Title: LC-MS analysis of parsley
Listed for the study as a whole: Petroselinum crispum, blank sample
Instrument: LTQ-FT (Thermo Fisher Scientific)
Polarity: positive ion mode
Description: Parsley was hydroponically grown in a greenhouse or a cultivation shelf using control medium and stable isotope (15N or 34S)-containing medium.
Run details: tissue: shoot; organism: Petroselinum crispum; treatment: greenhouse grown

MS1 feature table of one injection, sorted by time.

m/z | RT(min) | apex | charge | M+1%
546.2750 | 34.66 | 5.1e4 | - | -
476.1758 | 34.66 | 2.9e4 | - | -
914.3489 | 34.73 | 6.5e4 | - | -
651.2404 | 34.73 | 3.9e4 | - | -
436.1457 | 34.73 | 3.3e4 | - | -
354.1765 | 34.73 | 1.6e4 | - | -
1076.3468 | 34.79 | 1.1e5 | 1 | 67
458.2233 | 34.79 | 4.7e4 | - | -
462.2323 | 34.79 | 4.0e4 | - | -
481.2273 | 34.79 | 3.8e4 | - | -
445.2050 | 34.79 | 1.8e4 | - | -
300.2015 | 34.84 | 1.9e5 | 1 | 11
942.3460 | 34.84 | 6.4e4 | - | -
328.2333 | 34.84 | 4.5e4 | - | -
507.1870 | 34.84 | 3.1e4 | - | -
265.1434 | 34.84 | 2.3e4 | - | -
476.2716 | 34.84 | 1.8e4 | - | -
496.2028 | 34.89 | 1.0e5 | - | -
283.1750 | 34.89 | 6.1e4 | - | -
357.2113 | 34.89 | 6.0e4 | - | -
558.2393 | 34.89 | 5.5e4 | - | -
389.1079 | 34.89 | 4.3e4 | - | -
402.2695 | 34.89 | 4.2e4 | - | -
538.1760 | 34.89 | 4.2e4 | - | -
361.1493 | 34.89 | 3.6e4 | - | -
400.1810 | 34.89 | 2.8e4 | - | -
984.3183 | 34.94 | 5.3e4 | - | -
474.1097 | 34.94 | 2.5e4 | - | -
383.1535 | 34.94 | 1.8e4 | - | -
547.0745 | 34.94 | 1.6e4 | - | -
506.1869 | 34.99 | 1.7e5 | - | -
321.0814 | 34.99 | 1.6e5 | - | -
447.1492 | 34.99 | 1.3e5 | 1 | 25
785.2344 | 34.99 | 1.3e5 | 1 | 31
832.3418 | 34.99 | 1.0e5 | 1 | 41
900.3708 | 34.99 | 8.0e4 | - | -
677.1761 | 34.99 | 7.6e4 | - | -
469.1310 | 34.99 | 3.9e4 | - | -
946.2065 | 34.99 | 3.0e4 | - | -
683.2712 | 34.99 | 2.9e4 | - | -
